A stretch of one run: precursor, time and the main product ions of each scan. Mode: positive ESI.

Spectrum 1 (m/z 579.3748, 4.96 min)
136.930(957), 149.021(957), 230.985(1059), 270.154(1079), 341.050(1018), 353.266(10000), 353.791(1039), 354.272(3096), 355.286(1018), 577.394(3156)

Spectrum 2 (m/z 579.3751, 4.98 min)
151.037(1191), 212.979(1798), 263.118(1102), 292.932(1282), 353.266(10000), 354.268(4652), 371.165(1079), 377.987(1079), 561.276(1663), 577.389(3799)

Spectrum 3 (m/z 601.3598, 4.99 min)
117.021(4310), 196.133(4396), 268.119(4225), 270.982(10000), 271.136(4310), 312.021(4310), 476.231(4225), 538.118(4225), 542.768(4396), 554.163(4826)

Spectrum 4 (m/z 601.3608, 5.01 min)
221.124(4649), 268.198(4909), 270.985(10000), 285.247(4649), 307.006(4471), 345.028(5174), 374.008(5000), 491.889(5351), 559.122(4909), 599.229(4822)

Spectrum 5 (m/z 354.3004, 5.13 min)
110.997(2372), 147.031(2094), 153.041(2094), 177.122(2325), 219.172(2372), 311.214(2605), 313.183(10000), 314.186(3303), 331.190(3721), 347.204(2698)

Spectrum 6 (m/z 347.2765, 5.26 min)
134.004(6038), 140.071(5191), 205.988(4246), 209.039(3964), 231.908(4623), 233.067(4152), 233.156(3964), 326.913(3869), 345.200(10000), 345.239(3964)

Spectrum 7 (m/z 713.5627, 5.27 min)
123.115(8520), 149.066(10000), 245.160(7963), 253.107(8334), 297.091(8334), 367.188(9629), 424.913(7777), 507.756(8149), 564.157(7777), 599.590(8149)

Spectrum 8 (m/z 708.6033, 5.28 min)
239.239(8945), 246.102(7897), 271.154(8770), 357.167(8945), 359.137(7897), 492.085(8770), 541.177(10000), 562.855(8073), 566.982(8770), 671.113(8073)

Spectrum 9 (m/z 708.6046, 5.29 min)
121.101(6250), 167.112(7637), 226.949(10000), 235.126(6665), 236.911(6665), 348.194(7500), 399.187(6528), 608.600(6528), 706.349(6387), 706.803(8887)

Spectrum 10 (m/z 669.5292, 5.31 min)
169.081(7198), 197.157(7734), 319.934(6932), 347.216(8132), 418.143(7335), 491.379(8668), 552.317(7601), 597.338(10000), 623.382(7866), 666.469(9734)

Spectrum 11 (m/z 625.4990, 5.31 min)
123.082(8654), 158.961(8269), 203.054(9040), 210.954(10000), 234.211(9040), 371.164(9040), 474.858(9229), 621.456(8654), 622.394(8269), 623.422(9811)

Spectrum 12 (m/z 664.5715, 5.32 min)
120.084(9704), 133.090(7792), 165.096(7943), 225.092(8233), 277.215(9120), 339.140(8968), 348.216(9704), 449.081(7503), 478.238(7648), 647.434(10000)

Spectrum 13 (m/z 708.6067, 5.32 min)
133.085(10000), 165.091(5789), 243.968(5261), 264.129(4647), 268.109(4472), 363.183(5261), 371.149(4472), 479.257(4472), 585.565(4561), 645.983(4561)

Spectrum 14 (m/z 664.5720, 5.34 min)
155.066(6710), 233.189(10000), 327.215(6454), 395.890(5950), 488.270(6076), 519.134(6328), 583.180(7469), 626.412(6328), 647.426(9366), 648.430(8733)

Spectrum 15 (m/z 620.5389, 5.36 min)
183.114(7222), 199.095(8195), 275.114(6803), 305.227(7915), 373.207(7082), 382.911(7362), 449.220(8195), 540.325(7222), 603.409(10000), 604.412(9167)

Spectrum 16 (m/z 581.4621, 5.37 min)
166.085(7543), 215.084(8198), 237.160(8693), 339.286(8693), 349.193(10000), 442.731(7871), 512.268(8365), 535.336(8365), 567.275(8365), 570.284(9514)

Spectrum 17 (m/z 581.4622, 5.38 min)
113.055(4649), 243.120(10000), 264.041(4737), 331.183(5177), 331.715(4474), 340.299(8511), 430.319(5089), 450.203(5000), 535.221(5000), 550.130(4563)

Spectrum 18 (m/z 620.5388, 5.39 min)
315.241(5268), 323.066(5355), 373.175(4910), 453.189(4465), 537.133(4284), 555.707(4732), 583.515(5445), 601.403(4642), 603.405(10000), 604.349(4465)

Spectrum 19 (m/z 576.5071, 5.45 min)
138.057(2396), 171.066(2480), 221.138(2438), 233.186(6050), 277.213(2688), 284.044(2480), 372.199(2270), 493.233(2354), 559.384(10000), 560.387(4411)

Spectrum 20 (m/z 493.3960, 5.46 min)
141.056(6667), 215.086(6935), 226.967(6399), 313.170(6399), 332.219(6667), 365.149(10000), 370.880(6533), 376.261(6801), 390.668(7069), 419.183(7337)

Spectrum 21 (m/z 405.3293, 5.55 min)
123.094(5932), 147.075(5932), 221.078(5821), 235.103(6370), 241.109(6481), 283.062(7468), 298.938(5604), 361.181(5604), 389.236(6153), 403.223(10000)

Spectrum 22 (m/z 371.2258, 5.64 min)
93.072(5211), 258.286(5318), 281.046(5955), 289.093(6702), 296.119(6277), 327.198(10000), 328.042(5211), 328.201(6702), 342.098(5318), 345.215(8083)

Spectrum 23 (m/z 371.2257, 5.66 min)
211.065(3333), 237.072(3043), 241.103(2982), 272.179(3218), 294.109(2982), 327.200(10000), 328.202(7719), 329.192(6140), 337.180(3218), 346.216(4328)

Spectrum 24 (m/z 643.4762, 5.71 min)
187.017(3211), 285.237(10000), 305.987(3270), 371.157(3333), 389.691(3766), 469.284(8397), 479.375(4074), 507.132(4074), 514.682(3333), 641.380(6359)

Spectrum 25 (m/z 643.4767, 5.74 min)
197.096(1545), 229.210(2107), 285.236(2444), 415.153(1657), 416.155(2163), 469.275(10000), 470.278(1883), 479.370(1713), 509.755(1630), 623.320(1601)

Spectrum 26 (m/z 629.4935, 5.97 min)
149.058(5048), 185.038(5048), 217.141(9194), 244.131(5858), 285.242(5152), 293.195(5858), 453.324(10000), 469.272(8787), 475.896(5252), 627.392(6161)

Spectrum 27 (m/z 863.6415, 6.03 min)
371.159(3550), 372.160(1473), 515.319(10000), 516.320(2031), 601.426(1495), 859.488(2433), 859.538(1764), 860.536(2277), 861.481(3550), 861.542(1541)

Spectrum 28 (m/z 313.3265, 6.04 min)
125.127(7534), 147.150(6955), 151.148(10000), 183.132(8983), 209.107(7534), 266.142(8405), 267.130(7247), 292.079(7393), 300.067(7393), 311.217(7393)

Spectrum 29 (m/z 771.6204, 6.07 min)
285.236(7896), 292.192(7896), 321.186(6108), 351.314(5369), 425.205(5475), 453.349(5897), 593.440(10000), 594.444(7474), 611.445(7579), 769.416(5897)

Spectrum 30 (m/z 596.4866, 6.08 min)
123.074(7702), 191.116(7702), 230.113(9342), 261.984(8522), 349.226(9013), 387.220(8522), 428.252(7869), 510.173(9013), 534.734(8031), 594.310(10000)

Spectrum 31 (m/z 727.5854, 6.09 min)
199.051(7805), 211.204(9589), 289.123(7120), 339.105(8354), 455.371(7805), 509.032(7120), 641.366(8900), 650.138(6986), 707.494(7532), 724.381(10000)

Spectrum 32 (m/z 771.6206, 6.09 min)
213.154(5513), 265.072(5000), 285.241(9183), 286.241(5513), 591.428(6430), 593.436(10000), 594.448(6122), 686.372(5513), 768.521(7652), 769.446(8265)

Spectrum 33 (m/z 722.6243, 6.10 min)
133.086(7297), 183.062(4595), 261.230(4955), 285.236(7297), 329.167(5315), 496.360(6126), 539.356(10000), 540.345(5676), 705.492(6577), 719.345(9009)

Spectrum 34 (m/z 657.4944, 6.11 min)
133.084(2409), 211.090(2908), 243.091(2936), 429.170(7062), 458.676(1800), 469.275(10000), 470.281(3048), 495.328(1744), 654.258(1995), 655.377(2991)

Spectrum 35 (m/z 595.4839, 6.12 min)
182.089(9047), 193.055(9211), 213.207(7144), 285.243(7304), 331.188(7461), 470.191(7304), 531.072(10000), 546.245(7461), 577.757(7304), 592.356(7304)

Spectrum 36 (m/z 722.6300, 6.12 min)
182.035(4531), 285.243(10000), 291.227(7574), 371.166(5858), 389.219(4452), 469.273(4607), 495.364(6640), 541.383(4764), 641.357(4607), 705.483(6168)

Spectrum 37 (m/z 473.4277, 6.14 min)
171.099(2407), 185.136(1135), 227.126(5498), 245.136(7339), 245.183(1174), 246.138(1526), 285.241(10000), 286.242(3875), 455.335(6616), 456.338(3777)

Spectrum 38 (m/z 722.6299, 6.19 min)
197.130(5171), 247.205(6893), 291.234(5602), 319.234(4910), 350.381(5171), 444.429(4910), 484.267(5000), 559.431(10000), 705.473(5171), 720.481(6807)

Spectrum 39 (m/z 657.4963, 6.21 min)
247.203(3988), 429.175(8687), 430.168(4207), 469.275(8192), 470.281(6446), 568.231(7214), 569.236(3607), 620.787(3496), 655.236(10000), 655.387(6774)

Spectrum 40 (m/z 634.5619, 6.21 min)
125.060(2812), 133.086(4152), 227.126(6964), 245.134(4597), 285.244(5267), 371.165(2946), 455.332(10000), 456.332(3079), 617.424(6918), 618.437(3706)

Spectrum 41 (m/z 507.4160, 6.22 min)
149.133(8508), 170.096(7910), 172.074(7614), 233.114(9106), 244.122(8212), 394.664(8064), 395.151(8360), 407.803(10000), 437.219(10000), 505.341(9254)

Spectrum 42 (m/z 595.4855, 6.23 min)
127.033(2521), 215.089(2610), 243.115(2301), 259.116(4689), 271.151(4689), 289.011(2257), 293.249(2257), 359.197(2257), 469.236(2477), 509.272(10000)

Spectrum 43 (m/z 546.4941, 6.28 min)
177.117(6587), 202.081(6342), 251.126(10000), 267.123(6100), 303.139(6100), 418.257(6954), 441.141(5979), 529.378(10000), 530.378(9758), 531.387(7687)

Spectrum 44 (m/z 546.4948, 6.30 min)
121.067(3525), 135.078(2213), 155.065(2664), 287.140(3689), 303.139(2213), 359.133(2255), 465.247(2827), 497.721(2255), 529.371(10000), 532.389(2090)

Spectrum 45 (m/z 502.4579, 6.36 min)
149.095(2971), 169.971(3999), 171.061(3315), 178.947(3086), 306.064(3030), 359.209(7598), 360.202(3943), 397.155(3142), 485.344(10000), 486.347(8398)

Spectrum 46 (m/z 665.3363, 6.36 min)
533.218(1404), 537.256(1066), 539.227(1965), 553.243(6387), 554.255(2285), 565.244(2291), 567.223(7212), 580.230(1047), 582.246(10000), 583.253(2406)

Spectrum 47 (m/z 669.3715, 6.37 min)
539.230(1266), 553.244(5941), 554.250(3926), 555.251(1444), 565.244(2252), 567.223(8607), 568.225(2041), 582.247(10000), 583.250(3461), 667.239(2870)

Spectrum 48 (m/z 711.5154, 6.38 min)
135.116(3148), 285.246(5925), 331.073(3085), 469.273(10000), 470.294(5430), 483.181(3455), 511.118(3393), 535.421(3580), 545.397(3085), 669.422(5615)

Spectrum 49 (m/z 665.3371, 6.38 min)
511.235(809), 533.216(2108), 539.229(1223), 553.244(3999), 554.252(3367), 565.240(1019), 567.224(5376), 568.232(831), 582.246(10000), 583.251(2119)

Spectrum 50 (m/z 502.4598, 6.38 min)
173.081(3572), 247.208(4404), 259.110(3750), 291.229(4822), 316.120(3572), 353.167(3691), 359.206(10000), 485.348(8096), 486.346(5713), 487.350(4644)

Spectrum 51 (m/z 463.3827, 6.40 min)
111.043(3852), 156.079(6456), 177.093(4063), 217.081(3959), 250.175(4635), 325.060(3176), 377.190(10000), 378.200(3852), 406.222(3176), 420.186(3385)

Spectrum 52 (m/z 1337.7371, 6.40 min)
409.127(507), 576.964(474), 582.247(1377), 669.255(10000), 669.366(617), 670.260(7422), 671.258(2368), 671.671(507), 784.777(540), 795.512(496)

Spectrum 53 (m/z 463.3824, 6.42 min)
111.042(5283), 112.045(3916), 156.074(5944), 162.092(4247), 186.092(3821), 200.095(3444), 250.178(5521), 337.168(3538), 377.193(10000), 392.213(2972)

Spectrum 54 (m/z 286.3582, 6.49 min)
206.959(7503), 211.120(7857), 213.193(6609), 226.062(10000), 255.938(7857), 257.127(8217), 264.166(7857), 266.766(6609), 275.264(7857), 284.158(8391)

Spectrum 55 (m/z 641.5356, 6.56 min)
229.213(1246), 269.169(2771), 285.241(9194), 286.244(3049), 413.215(3459), 479.372(10000), 480.380(2361), 623.410(2246), 624.416(2361), 639.405(6064)

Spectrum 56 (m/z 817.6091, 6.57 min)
164.965(3314), 313.267(7694), 507.263(3427), 511.277(3371), 535.276(3651), 537.302(4550), 771.430(4326), 813.481(5674), 815.441(3427), 815.504(10000)

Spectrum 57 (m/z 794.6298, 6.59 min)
285.240(10000), 286.245(5532), 407.235(4260), 439.340(4502), 447.292(4915), 469.275(7905), 470.284(6841), 479.370(6909), 480.379(4434), 578.441(3540)

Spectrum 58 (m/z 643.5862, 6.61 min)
285.241(10000), 286.245(1476), 413.215(2151), 414.217(1837), 479.371(5978), 480.376(5664), 623.413(1965), 624.424(1383), 641.387(1442), 641.430(1721)

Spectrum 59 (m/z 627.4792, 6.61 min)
285.240(7246), 399.162(6556), 447.157(5173), 456.374(4827), 469.279(10000), 470.278(6380), 526.438(5173), 558.716(5000), 608.434(6295), 624.415(5433)

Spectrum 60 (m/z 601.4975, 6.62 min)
229.145(2590), 229.213(1213), 285.242(10000), 286.246(2164), 313.261(1033), 321.254(1016), 373.187(2000), 439.344(3196), 501.183(1066), 583.378(3853)

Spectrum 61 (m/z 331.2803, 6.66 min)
95.089(8335), 97.101(7502), 180.102(7169), 193.017(8168), 233.160(8002), 288.897(7835), 309.668(7669), 313.176(10000), 320.719(7336), 329.213(9500)

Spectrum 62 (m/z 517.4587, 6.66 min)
135.086(7815), 251.140(7970), 268.172(8285), 330.117(8126), 365.133(10000), 397.168(8126), 407.241(8437), 436.175(7970), 483.188(8596), 501.348(8285)

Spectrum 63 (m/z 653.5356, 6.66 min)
155.068(8490), 158.995(9245), 235.164(8677), 271.146(8677), 463.836(9619), 495.302(9432), 505.214(9051), 508.386(9051), 550.183(10000), 605.309(8864)

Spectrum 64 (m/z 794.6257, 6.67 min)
127.036(9308), 194.160(6139), 229.142(7527), 257.186(5843), 285.243(7130), 367.235(7527), 439.340(10000), 447.294(6237), 469.271(7231), 577.435(7030)

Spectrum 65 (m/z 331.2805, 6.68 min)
93.067(7740), 143.093(9350), 194.055(8220), 218.090(7577), 227.062(10000), 250.793(8707), 288.113(9033), 316.871(7419), 321.714(8707), 329.172(9512)

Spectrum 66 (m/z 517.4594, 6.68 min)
143.160(8568), 221.116(10000), 224.079(8252), 311.098(7774), 379.777(8097), 385.177(9839), 392.147(8413), 397.136(7935), 489.754(8252), 515.094(7774)

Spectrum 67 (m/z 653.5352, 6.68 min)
121.063(9343), 177.094(8193), 245.149(8193), 309.164(9179), 357.221(7865), 406.157(7865), 408.145(9667), 480.261(10000), 495.377(9831), 651.321(8686)

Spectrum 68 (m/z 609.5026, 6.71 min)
79.882(6987), 105.071(5781), 109.105(5781), 229.138(6142), 249.063(6867), 510.132(6262), 555.231(6867), 557.799(6262), 565.245(6867), 607.383(10000)

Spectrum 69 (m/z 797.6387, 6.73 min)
469.276(1517), 470.278(942), 567.265(869), 570.309(1193), 631.218(913), 793.467(1149), 794.461(1532), 795.404(1046), 795.480(10000), 795.551(1046)

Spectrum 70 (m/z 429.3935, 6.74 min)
138.990(9382), 183.051(8001), 187.071(8923), 226.943(8001), 229.076(10000), 255.215(9232), 269.098(9850), 275.215(8001), 336.179(8460), 384.179(8460)

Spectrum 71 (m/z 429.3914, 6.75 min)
233.108(8690), 284.123(8521), 292.109(9180), 296.249(8850), 300.130(8521), 351.182(9831), 351.216(9341), 355.166(8850), 369.180(10000), 381.698(9510)

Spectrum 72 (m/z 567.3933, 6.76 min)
239.985(952), 291.188(972), 390.154(952), 407.232(1067), 421.239(1010), 445.164(972), 463.295(1028), 479.244(2019), 496.279(933), 565.371(10000)

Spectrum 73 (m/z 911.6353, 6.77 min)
229.136(6023), 323.039(6817), 403.170(6023), 405.115(6248), 583.255(6817), 584.261(10000), 734.270(6023), 809.446(6248), 841.048(7385), 908.523(6592)

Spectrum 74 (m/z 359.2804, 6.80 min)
159.001(6156), 172.043(5641), 173.104(6414), 187.145(6671), 226.960(6414), 229.145(6414), 238.112(6030), 246.098(5772), 253.090(6414), 282.131(10000)

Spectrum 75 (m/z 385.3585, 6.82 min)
210.089(8207), 214.922(8060), 233.078(7462), 268.195(7609), 271.087(7462), 279.065(7462), 311.260(8357), 327.166(7312), 343.204(10000), 361.197(9548)

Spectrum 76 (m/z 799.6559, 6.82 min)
325.358(2622), 469.277(4177), 479.379(2978), 525.211(2355), 617.451(3156), 619.468(2978), 779.518(2577), 795.493(3822), 796.492(2978), 797.500(10000)

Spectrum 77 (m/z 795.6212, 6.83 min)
229.150(2688), 285.241(4370), 314.284(2732), 349.199(2856), 386.174(3110), 469.281(10000), 470.279(3320), 479.381(3110), 571.306(2732), 793.460(2983)

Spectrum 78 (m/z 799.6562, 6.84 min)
285.246(3752), 353.230(3653), 469.275(10000), 470.270(4804), 572.306(3223), 637.461(2599), 795.490(3258), 796.498(5298), 797.506(6318), 797.568(2534)

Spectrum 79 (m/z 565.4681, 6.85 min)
156.076(8621), 192.133(8794), 219.176(8794), 281.159(7935), 283.159(10000), 296.126(8274), 320.662(8108), 458.724(8621), 502.699(8448), 562.348(9487)

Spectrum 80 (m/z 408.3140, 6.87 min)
251.092(7742), 286.241(5685), 287.122(6643), 294.137(8836), 333.172(9112), 351.176(10000), 352.184(6372), 369.193(10000), 371.189(6713), 387.204(9388)

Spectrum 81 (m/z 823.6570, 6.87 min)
258.091(4702), 351.211(6721), 377.210(5206), 469.275(9072), 495.291(10000), 496.288(4873), 569.288(10000), 570.295(5293), 821.445(5123), 821.495(8314)

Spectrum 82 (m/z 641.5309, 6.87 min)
211.203(1895), 269.174(2625), 285.240(10000), 286.247(2142), 413.216(3484), 479.373(9692), 480.375(2798), 623.418(3279), 624.412(2375), 639.406(1895)

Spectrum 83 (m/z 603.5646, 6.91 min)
155.104(1200), 211.208(1296), 229.140(1776), 285.242(10000), 286.244(3760), 373.186(3057), 374.187(1632), 439.337(4497), 440.339(2384), 583.383(5166)

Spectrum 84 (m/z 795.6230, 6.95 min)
285.241(3744), 351.209(2599), 353.224(4538), 428.245(2599), 469.277(5770), 470.281(2864), 567.277(2864), 569.305(2995), 571.319(4317), 793.470(10000)

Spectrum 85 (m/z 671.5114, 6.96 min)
186.047(2323), 205.060(2159), 231.126(2283), 263.116(2366), 354.207(2117), 415.153(3363), 474.284(2323), 497.309(10000), 539.833(2199), 551.253(3527)

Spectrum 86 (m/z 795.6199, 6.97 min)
285.241(2146), 349.197(3079), 439.341(2146), 457.355(2005), 469.273(8364), 470.283(4069), 566.259(1978), 579.453(2062), 619.396(1978), 793.465(10000)

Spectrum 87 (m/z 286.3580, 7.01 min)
109.103(5947), 175.113(6835), 183.044(5063), 199.139(6835), 199.173(5696), 253.097(6835), 253.135(6961), 255.117(7974), 284.291(8604), 284.332(10000)

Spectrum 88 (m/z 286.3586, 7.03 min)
97.029(3359), 111.113(3209), 139.089(3957), 158.961(3209), 191.037(3284), 219.132(3582), 233.136(3209), 253.094(3359), 284.293(10000), 284.324(7764)

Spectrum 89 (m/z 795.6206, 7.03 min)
285.243(3577), 347.177(1957), 469.279(5074), 470.274(2874), 565.268(1834), 567.278(3699), 584.172(1834), 633.431(1773), 775.470(2141), 793.469(10000)

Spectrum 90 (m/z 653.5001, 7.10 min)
203.047(2136), 211.203(3053), 223.148(2340), 247.207(2136), 285.238(4105), 425.173(10000), 426.182(2578), 439.344(2712), 469.275(9837), 470.280(7393)

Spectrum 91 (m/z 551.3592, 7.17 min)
257.197(5896), 288.929(5092), 479.283(7325), 503.176(5804), 504.201(5179), 523.270(8755), 524.272(10000), 532.740(5717), 533.264(5896), 551.355(9651)

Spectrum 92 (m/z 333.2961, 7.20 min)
221.122(4342), 241.100(4443), 259.122(10000), 260.277(4950), 285.172(5251), 291.155(4443), 303.140(5352), 313.917(5050), 315.170(5352), 330.722(5960)

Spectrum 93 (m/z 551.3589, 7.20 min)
211.068(4126), 433.191(4679), 461.235(6973), 461.275(4220), 475.242(7247), 523.283(10000), 533.254(6143), 534.259(4769), 536.242(4679), 551.354(8071)

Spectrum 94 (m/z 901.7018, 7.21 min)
269.177(2083), 285.240(7139), 286.244(2241), 413.213(1589), 479.371(10000), 480.374(5137), 577.450(1844), 623.417(2003), 641.426(2385), 721.481(1637)

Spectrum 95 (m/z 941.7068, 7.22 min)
285.241(2807), 349.236(3321), 631.329(10000), 632.333(3123), 713.326(6720), 715.354(2491), 779.488(2411), 780.473(2966), 938.527(2452), 938.571(2689)

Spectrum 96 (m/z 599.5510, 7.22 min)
109.103(6425), 133.095(4896), 309.192(5203), 373.178(7652), 439.341(10000), 460.209(5203), 549.325(5304), 583.397(4896), 585.399(5203), 596.423(5507)

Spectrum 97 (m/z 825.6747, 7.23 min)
119.084(7378), 233.156(7141), 277.213(8212), 313.277(9519), 351.214(7975), 469.280(9399), 495.290(7021), 513.301(6664), 535.283(10000), 823.478(7855)

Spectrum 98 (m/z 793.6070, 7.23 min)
285.240(9711), 347.186(5476), 349.200(9056), 468.369(9566), 469.284(10000), 507.405(5914), 587.466(5621), 605.471(7959), 606.480(7156), 631.429(8835)

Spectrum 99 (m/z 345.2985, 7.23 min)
127.923(9638), 160.134(9093), 226.960(8548), 270.335(8003), 290.123(7636), 309.017(8181), 309.717(10000), 321.680(9093), 325.143(8910), 327.177(8548)

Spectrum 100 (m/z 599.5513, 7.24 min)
95.096(5138), 135.116(5415), 206.985(5230), 275.202(6057), 285.239(7893), 351.258(4862), 373.178(7799), 406.286(5230), 439.337(6881), 583.375(10000)

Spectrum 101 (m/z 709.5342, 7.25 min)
229.139(4539), 263.124(3620), 285.237(5706), 469.279(10000), 470.279(5338), 471.285(3990), 481.195(7117), 498.536(3375), 707.394(3804), 707.498(4539)

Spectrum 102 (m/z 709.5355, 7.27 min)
109.103(2680), 263.124(2723), 311.260(2382), 469.274(10000), 470.288(6469), 481.203(4554), 482.200(2680), 547.365(2808), 696.373(2596), 707.391(3916)

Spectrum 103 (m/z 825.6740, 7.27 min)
327.149(3101), 379.240(5507), 417.201(3315), 469.274(10000), 470.278(2994), 471.290(2994), 495.289(4009), 598.334(4440), 822.499(5721), 823.512(3262)

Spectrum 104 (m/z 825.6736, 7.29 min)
149.131(2851), 167.109(2340), 313.272(3022), 469.274(10000), 592.092(2512), 597.321(3788), 641.394(3022), 821.506(2681), 823.460(3491), 823.505(6426)

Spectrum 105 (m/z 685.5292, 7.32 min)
171.102(3353), 205.120(2111), 279.159(2702), 313.272(2361), 429.172(5374), 497.306(5558), 507.369(10000), 508.369(2142), 541.302(3510), 683.425(6213)

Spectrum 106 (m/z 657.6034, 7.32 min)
185.131(3795), 211.199(3795), 285.242(8758), 377.219(4670), 391.258(3721), 399.186(6641), 439.153(3721), 481.426(6567), 519.245(3721), 655.286(10000)

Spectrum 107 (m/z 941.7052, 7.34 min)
195.116(2750), 265.141(2893), 285.238(3556), 369.176(2561), 603.471(2703), 631.329(10000), 657.446(2512), 713.336(3413), 938.511(2940), 939.520(3888)

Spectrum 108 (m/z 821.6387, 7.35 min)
145.084(4190), 285.244(6099), 313.273(6469), 379.242(5589), 415.244(4263), 469.280(10000), 623.424(6177), 646.501(4263), 818.478(9188), 819.476(9703)

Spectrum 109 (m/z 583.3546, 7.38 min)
494.265(1848), 539.234(3222), 540.231(1243), 541.243(727), 565.243(841), 566.253(727), 568.232(3457), 569.234(1034), 570.227(797), 581.313(10000)

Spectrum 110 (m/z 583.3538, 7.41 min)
421.240(1252), 422.236(1012), 480.248(1226), 481.223(1391), 494.261(1492), 553.281(1151), 554.254(1163), 555.267(1201), 568.228(2491), 581.313(10000)

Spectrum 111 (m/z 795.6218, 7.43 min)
313.273(3780), 349.199(1958), 363.204(2440), 469.276(10000), 470.270(2679), 667.399(2027), 749.447(4431), 777.465(2679), 778.480(3161), 793.472(8075)

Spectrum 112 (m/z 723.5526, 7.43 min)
278.138(2845), 285.238(6821), 469.275(10000), 470.281(2719), 495.221(6318), 559.435(7073), 560.430(2888), 700.570(2719), 721.413(4018), 721.482(3096)

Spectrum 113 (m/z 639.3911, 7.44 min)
135.120(4614), 285.242(10000), 385.140(5149), 479.373(7161), 501.229(8643), 502.212(3727), 529.222(4675), 539.223(4378), 597.338(3727), 621.269(4558)

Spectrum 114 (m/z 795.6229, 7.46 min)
313.270(2494), 349.196(4694), 469.277(10000), 567.281(2811), 749.440(8312), 750.446(6481), 777.475(3987), 778.473(2935), 779.484(2494), 793.467(5965)

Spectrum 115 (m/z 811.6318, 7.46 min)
365.230(4940), 469.276(10000), 470.286(2455), 541.291(2875), 583.305(2545), 653.387(2485), 763.434(4640), 764.430(2575), 809.462(6257), 809.521(2785)

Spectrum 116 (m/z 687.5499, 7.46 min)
195.139(1237), 223.132(1785), 279.158(10000), 280.161(1669), 285.239(4949), 286.244(2129), 297.169(2374), 507.368(9712), 508.370(2489), 509.368(1713)

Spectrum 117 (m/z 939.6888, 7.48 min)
157.099(3894), 238.223(3969), 498.954(4926), 631.330(10000), 632.336(4632), 711.322(5144), 712.309(5954), 815.967(4262), 936.646(5293), 937.513(4926)

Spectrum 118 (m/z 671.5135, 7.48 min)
173.094(3373), 223.068(3433), 285.246(5621), 443.187(4675), 444.181(4793), 469.274(10000), 507.391(3669), 651.426(3610), 668.407(5325), 669.412(3492)

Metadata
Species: Cyanobacteria
Acquired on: maXis
Preparation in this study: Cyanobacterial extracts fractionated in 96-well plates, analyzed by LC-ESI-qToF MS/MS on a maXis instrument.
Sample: method: LC-ESI-qToF MS/MS, maXis
Project: Cyanobacteria
Accession: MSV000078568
